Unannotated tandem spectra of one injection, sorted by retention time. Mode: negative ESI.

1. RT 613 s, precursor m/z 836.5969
m/z (Th),Int.
836.5962,100
751.5312,41
752.5343,19
419.2577,18
283.2643,9
437.2684,7
753.5381,4
467.2582,4
331.2645,4
420.2614,4
152.9955,3
553.2706,2
284.2686,2
438.2718,1

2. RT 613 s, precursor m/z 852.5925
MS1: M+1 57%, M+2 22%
m/z (Th),Int.
852.5904,100
780.5626,1

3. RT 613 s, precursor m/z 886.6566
m/z (Th),Int.
886.6562,100
784.4375,4
785.4399,2
801.4377,1
826.4698,1
96.9596,1
826.6754,1
802.4475,1

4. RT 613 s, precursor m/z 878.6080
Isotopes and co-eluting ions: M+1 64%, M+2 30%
m/z (Th),Int.
878.6062,100
804.5566,1
805.5599,1

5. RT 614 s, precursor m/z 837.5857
m/z (Th),Int.
837.5875,100
751.5309,47
752.5339,25
419.2578,22
283.2645,11
437.2684,8
753.5357,7
467.2583,5
331.2645,5
420.2607,5
152.9958,4
553.2701,3
581.3025,2
284.2685,2

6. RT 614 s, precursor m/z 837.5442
m/z (Th),Int.
837.5349,100
751.5310,38
752.5346,20
419.2577,17
283.2646,9
437.2685,6
753.5375,5
467.2576,4
420.2609,4
331.2646,4
152.9956,3
553.2703,3
438.2715,2
581.3013,2

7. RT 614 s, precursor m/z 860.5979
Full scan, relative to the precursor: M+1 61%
m/z (Th),Int.
860.5958,100
419.2594,1
775.5312,1
581.3115,1
241.0113,1
777.5495,1
776.5355,1

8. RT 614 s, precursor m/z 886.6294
m/z (Th),Int.
784.4380,100
785.4426,66
801.4399,35
826.6854,34
96.9595,29
827.6817,22
826.4733,20
786.4396,19

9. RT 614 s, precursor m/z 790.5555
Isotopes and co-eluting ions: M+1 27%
m/z (Th),Int.
702.5186,100
718.5418,84
790.5532,57
703.5213,50
255.2331,48
715.5782,45
716.5816,35
719.5451,35
420.2609,30
419.2574,30
283.2642,26
284.2681,20
438.2715,13
152.9956,12

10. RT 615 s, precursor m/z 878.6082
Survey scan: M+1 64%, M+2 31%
m/z (Th),Int.
878.6066,100
804.5597,1

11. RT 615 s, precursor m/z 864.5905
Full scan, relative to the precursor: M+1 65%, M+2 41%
m/z (Th),Int.
864.5890,100
792.5569,1
794.5715,1
793.5611,1

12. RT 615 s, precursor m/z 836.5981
m/z (Th),Int.
836.5969,100
751.5310,35
752.5350,16
419.2579,14
283.2649,6
437.2690,5
467.2586,3
753.5384,3
420.2609,3
331.2649,3
152.9954,2
553.2698,2
284.2682,1
438.2709,1

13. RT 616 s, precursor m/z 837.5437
m/z (Th),Int.
837.5355,100
751.5313,40
752.5347,20
419.2580,19
283.2648,8
437.2684,7
753.5385,5
420.2612,4
331.2646,4
467.2583,4
152.9955,3
553.2702,2
438.2724,2
581.3019,2

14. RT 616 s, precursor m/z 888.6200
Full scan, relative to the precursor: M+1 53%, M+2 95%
m/z (Th),Int.
888.6120,100
784.4366,3
818.5715,2
785.4415,2
801.5453,1
96.9599,1
786.4437,1

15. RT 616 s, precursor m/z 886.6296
m/z (Th),Int.
886.6303,100
784.4360,2
801.5455,1
826.6780,1
785.4395,1
827.6780,1

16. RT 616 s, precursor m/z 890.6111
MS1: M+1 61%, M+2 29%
m/z (Th),Int.
890.6094,100
818.5729,1
819.5767,1

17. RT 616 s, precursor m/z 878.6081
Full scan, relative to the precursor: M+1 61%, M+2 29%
m/z (Th),Int.
878.6066,100
877.5994,4
878.7594,2
879.0004,1

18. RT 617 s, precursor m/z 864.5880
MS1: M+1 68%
m/z (Th),Int.
864.5855,100
794.5742,1
777.5452,1
792.5585,1
778.5466,1
776.5368,1

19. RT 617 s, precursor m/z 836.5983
m/z (Th),Int.
836.5967,100
751.5313,47
752.5341,23
419.2580,21
283.2646,11
437.2685,9
420.2617,5
753.5378,5
331.2649,5
467.2577,5
152.9957,4
438.2725,2
284.2683,2

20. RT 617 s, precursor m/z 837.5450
m/z (Th),Int.
837.5364,100
751.5311,65
752.5342,35
419.2578,28
283.2648,12
437.2683,11
753.5376,9
420.2612,6
467.2581,6
331.2658,6
152.9954,4
284.2680,3
438.2727,2

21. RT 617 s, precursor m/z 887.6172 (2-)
m/z (Th),Int.
890.6081,100
889.6218,64
887.6073,62
891.6101,38
801.5468,3

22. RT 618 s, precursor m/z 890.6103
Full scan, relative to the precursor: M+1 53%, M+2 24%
m/z (Th),Int.
890.6082,100
818.5748,2
802.5489,1
819.5739,1

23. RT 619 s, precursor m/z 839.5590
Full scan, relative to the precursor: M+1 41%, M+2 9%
m/z (Th),Int.
839.5517,100
751.5302,27
752.5343,25
419.2571,14
283.2644,10
753.5370,8
437.2687,6
420.2603,5
331.2645,4
152.9952,4
467.2580,3
284.2676,2
438.2714,2
768.5574,2

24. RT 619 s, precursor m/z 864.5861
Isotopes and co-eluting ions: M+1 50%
m/z (Th),Int.
864.5814,100
777.5422,4
776.5348,2
778.5473,2
794.5726,2
792.5570,1
448.2916,1
447.2881,1
283.2645,1
311.2962,1
419.2587,1

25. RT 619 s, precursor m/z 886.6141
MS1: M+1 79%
m/z (Th),Int.
886.6120,100
801.5471,8
473.3047,4
802.5489,4
491.3158,2
337.3119,2
474.3098,1
803.5548,1
463.2269,1
826.6806,1

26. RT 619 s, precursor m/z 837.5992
m/z (Th),Int.
837.5973,100
751.5307,75
752.5343,40
419.2578,34
283.2646,17
437.2682,13
753.5382,10
467.2579,8
420.2612,8
331.2652,6
152.9954,6
284.2678,3
438.2728,3

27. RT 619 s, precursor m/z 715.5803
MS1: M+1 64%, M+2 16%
m/z (Th),Int.
715.5786,100
255.2332,64
168.0428,9
256.2362,8
480.3103,5

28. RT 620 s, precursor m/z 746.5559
m/z (Th),Int.
327.2340,100
283.2440,86
436.2848,77
328.2368,58
284.2468,40
437.2879,28
418.2736,25
229.1963,18
746.5607,13
327.2635,9
191.1805,9
329.2400,8
327.2837,6
327.3080,6

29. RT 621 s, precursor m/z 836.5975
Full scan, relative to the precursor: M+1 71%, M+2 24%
m/z (Th),Int.
836.5958,100
751.5310,46
752.5344,21
419.2577,19
283.2645,9
437.2678,7
753.5389,5
420.2608,4
467.2580,4
331.2650,4
152.9957,3
284.2678,2
751.6908,2
438.2709,1

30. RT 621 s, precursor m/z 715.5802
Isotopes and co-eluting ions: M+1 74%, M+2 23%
m/z (Th),Int.
715.5784,100
255.2335,69
256.2365,11
168.0428,9
480.3107,7

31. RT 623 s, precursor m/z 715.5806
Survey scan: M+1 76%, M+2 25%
m/z (Th),Int.
715.5788,100
255.2335,69
256.2365,13
168.0428,10
480.3112,6

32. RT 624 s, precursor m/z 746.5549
m/z (Th),Int.
327.2339,100
283.2439,86
436.2848,74
328.2369,52
284.2468,36
437.2879,24
418.2739,20
229.1959,16
746.5609,10
438.2949,8
191.1805,8
327.2637,7
329.2396,7
327.2835,5

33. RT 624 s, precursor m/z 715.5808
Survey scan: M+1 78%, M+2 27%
m/z (Th),Int.
715.5788,100
255.2336,71
256.2363,13
168.0428,11
480.3104,6

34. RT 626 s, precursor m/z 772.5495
m/z (Th),Int.
327.2338,100
283.2437,80
462.3002,64
328.2368,44
284.2471,27
463.3035,20
444.2896,15
229.1963,12
329.2398,7
191.1804,6
445.2931,4
327.2655,4
464.3077,4
327.3075,4

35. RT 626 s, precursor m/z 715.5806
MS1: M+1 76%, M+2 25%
m/z (Th),Int.
715.5787,100
255.2334,70
256.2364,10
168.0428,9
480.3110,7

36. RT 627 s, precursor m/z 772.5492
m/z (Th),Int.
327.2337,100
283.2439,81
462.3002,65
328.2368,45
284.2471,28
463.3034,21
444.2897,16
229.1964,13
191.1804,7
329.2400,6
445.2935,5
327.2648,4
464.3076,4
327.3076,4

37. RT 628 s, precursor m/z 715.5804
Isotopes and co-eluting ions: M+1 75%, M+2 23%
m/z (Th),Int.
715.5788,100
255.2334,71
256.2362,10
168.0427,9
480.3107,6
281.2494,3

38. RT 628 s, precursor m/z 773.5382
m/z (Th),Int.
773.5351,100
327.2337,94
283.2436,74
462.3002,54
328.2368,50
284.2470,32
463.3034,23
444.2897,13
229.1962,9
464.3087,7
329.2400,7
445.2925,5
191.1805,5
685.5198,4

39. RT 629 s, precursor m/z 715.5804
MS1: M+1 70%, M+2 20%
m/z (Th),Int.
715.5781,100
255.2332,71
256.2367,9
168.0431,8
281.2492,6
480.3110,4

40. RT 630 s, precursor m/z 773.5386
m/z (Th),Int.
773.5358,100
327.2336,93
283.2435,67
462.3001,43
328.2368,40
284.2468,25
463.3032,18
403.2630,12
685.5201,12
686.5244,10
444.2898,10
229.1964,9
464.3109,7
329.2407,6

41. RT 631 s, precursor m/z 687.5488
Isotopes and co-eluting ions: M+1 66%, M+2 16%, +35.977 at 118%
m/z (Th),Int.
687.5474,100
255.2331,40
140.0115,8
256.2365,5
452.2795,2

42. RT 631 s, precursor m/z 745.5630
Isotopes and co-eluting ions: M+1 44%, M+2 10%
m/z (Th),Int.
303.2339,100
281.2490,52
327.2333,44
255.2332,34
283.2436,31
745.5610,30
462.3002,29
304.2370,20
282.2523,18
259.2432,14
436.2845,10
438.2992,10
256.2366,9
328.2365,9

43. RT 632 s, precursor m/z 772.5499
m/z (Th),Int.
327.2335,100
283.2435,67
685.5205,55
403.2630,49
462.3002,41
328.2368,28
686.5234,27
284.2469,16
404.2659,13
463.3036,11
421.2730,11
687.5292,11
444.2898,9
375.2316,8

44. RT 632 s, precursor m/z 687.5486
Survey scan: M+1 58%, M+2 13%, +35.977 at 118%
m/z (Th),Int.
687.5468,100
255.2331,64
256.2362,7
140.0116,6
452.2785,4

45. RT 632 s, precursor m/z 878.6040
m/z (Th),Int.
96.9599,100

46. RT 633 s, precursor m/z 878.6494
m/z (Th),Int.
878.6445,100
96.9597,2
568.2834,2
876.9907,1
876.3849,1
876.5510,1
540.2861,1
876.7648,1
522.2796,1
241.0033,1
876.4187,1

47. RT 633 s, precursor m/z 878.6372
m/z (Th),Int.
96.9600,100
568.2816,60

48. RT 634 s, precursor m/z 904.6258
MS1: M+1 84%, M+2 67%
m/z (Th),Int.
96.9602,100

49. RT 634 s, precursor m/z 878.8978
m/z (Th),Int.
878.8957,100
96.9596,3
568.2814,2
876.5370,1
876.9886,1
876.3865,1
540.2864,1
876.1270,1

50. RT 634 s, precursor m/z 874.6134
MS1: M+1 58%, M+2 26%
m/z (Th),Int.
874.6118,100
519.1354,1
523.9160,1
508.0178,1
497.9169,1
498.7158,1
509.2871,1
514.7412,1

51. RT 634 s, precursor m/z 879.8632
m/z (Th),Int.
96.9596,100
568.2822,40
878.2767,36

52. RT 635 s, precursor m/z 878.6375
m/z (Th),Int.
96.9596,100
568.2821,62

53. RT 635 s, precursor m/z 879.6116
m/z (Th),Int.
879.6147,100
96.9597,7
568.2817,2
540.2865,2
522.2741,1
877.8564,1

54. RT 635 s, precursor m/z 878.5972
m/z (Th),Int.
878.5983,100
96.9598,2
568.2816,1

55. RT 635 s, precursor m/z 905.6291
m/z (Th),Int.
96.9594,100

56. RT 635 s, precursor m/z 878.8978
m/z (Th),Int.
96.9599,100
568.2826,44
877.2501,39
540.2872,32

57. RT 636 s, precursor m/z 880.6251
m/z (Th),Int.
96.9596,100
569.2861,25

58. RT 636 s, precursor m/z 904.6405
m/z (Th),Int.
904.6382,100
96.9596,1

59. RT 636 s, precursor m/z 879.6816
m/z (Th),Int.
879.6835,100
96.9596,3
568.2816,1
540.2863,1
878.1105,1

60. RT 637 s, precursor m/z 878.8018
m/z (Th),Int.
878.7894,100
96.9596,8
568.2813,4
876.8119,3
540.2858,2
877.2923,2
876.1614,2
877.2350,2
241.0027,2
876.9466,2
876.7337,2
522.2766,2
